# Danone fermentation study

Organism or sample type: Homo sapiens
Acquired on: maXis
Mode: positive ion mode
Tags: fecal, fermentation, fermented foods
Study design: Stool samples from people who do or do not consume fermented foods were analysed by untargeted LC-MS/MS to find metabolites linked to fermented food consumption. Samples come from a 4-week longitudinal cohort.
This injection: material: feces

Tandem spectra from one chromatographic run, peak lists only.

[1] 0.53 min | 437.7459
# > 10 %
127.0863, 155.0808, 337.1038, 338.1033, 360.7049
# ≤ 10 %
244.1287, 252.1304, 283.1786, 361.2149, 380.2253, 437.7394

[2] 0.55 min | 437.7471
# > 10 %
127.0870, 155.0819, 244.1282, 252.1361, 337.1049, 338.1077
# ≤ 10 %
126.0508, 283.1775, 312.1843, 337.0525, 339.1101, 360.7105, 361.2089, 380.2289, 381.2310

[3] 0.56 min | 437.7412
# > 10 %
127.0862, 129.1034, 155.0829, 283.1758, 337.1057, 338.1092, 437.7439
# ≤ 10 %
128.0885, 147.0799, 186.1227, 244.1327, 252.1348, 360.7108, 361.2102, 380.2367, 409.2312

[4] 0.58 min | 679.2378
# > 10 %
337.1024, 338.1066, 365.1353, 366.1381
# ≤ 10 %
367.1470, 399.9782

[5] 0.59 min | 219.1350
# > 10 %
105.0312, 132.1004, 173.1281, 215.0254, 219.1346
# ≤ 10 %
82.0539, 85.0669, 86.0964, 100.0714, 107.0472, 117.0012, 121.0673, 137.0539, 156.0065, 158.1232, 160.9945, 174.1292, 175.0576, 176.1167, 179.0008, 184.0310, 184.0991, 191.0588, 195.0148, 195.0508, 196.0299, 197.0153, 201.1162, 204.0630, 205.0473, 209.0698, 210.0240, 217.0833, 217.1077

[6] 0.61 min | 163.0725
# > 10 %
105.0322, 163.0753
# ≤ 10 %
91.0525, 117.0524, 127.0733, 131.0357

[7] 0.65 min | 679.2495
# > 10 %
337.1034, 338.1105, 365.1357, 366.1375
# ≤ 10 %
149.0518, 339.1122, 367.1386

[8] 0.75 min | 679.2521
# > 10 %
337.1030, 365.1381, 366.1446
# ≤ 10 %
338.1032

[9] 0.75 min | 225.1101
# > 10 %
105.0435, 124.0738, 127.0558, 127.1073, 129.0003, 148.0425, 151.0456, 157.0117, 160.9836, 161.9750, 167.0667, 173.0524, 177.0737, 196.0057, 197.0787, 208.1496, 215.0350, 216.0441

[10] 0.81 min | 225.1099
# > 10 %
225.1119
# ≤ 10 %
95.0480, 118.9169, 140.0458, 149.0439, 157.0596, 161.9763, 170.0625, 172.9442, 179.0716, 179.1049, 184.9243, 189.0550, 191.0343, 197.0428, 207.1459, 212.9803

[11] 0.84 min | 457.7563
# > 10 %
126.0545, 149.0597, 193.0891, 225.1153, 244.1266, 296.0992, 300.0987, 360.7163, 380.2165, 386.8213, 409.2311, 441.2526, 457.7556
# ≤ 10 %
116.0715, 172.0567, 179.0358, 232.1314, 234.9881, 242.9868, 245.1356, 253.1295, 269.1268, 274.0567, 287.0499, 327.1843, 334.0885, 336.0469, 361.2053, 371.1010, 389.0032, 404.8063, 409.7150, 410.1382, 447.2386, 455.1822, 455.2693

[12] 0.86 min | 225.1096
# > 10 %
225.1084
# ≤ 10 %
74.9460, 105.0319, 126.0293, 133.0967, 139.9652, 153.0278, 153.0848, 155.0327, 163.1138, 164.1075, 167.1024, 168.0893, 168.9884, 174.9848, 181.1855, 187.9775, 191.1489, 193.0414, 196.9728, 206.1130, 208.1085, 209.1525, 211.1036, 218.9333
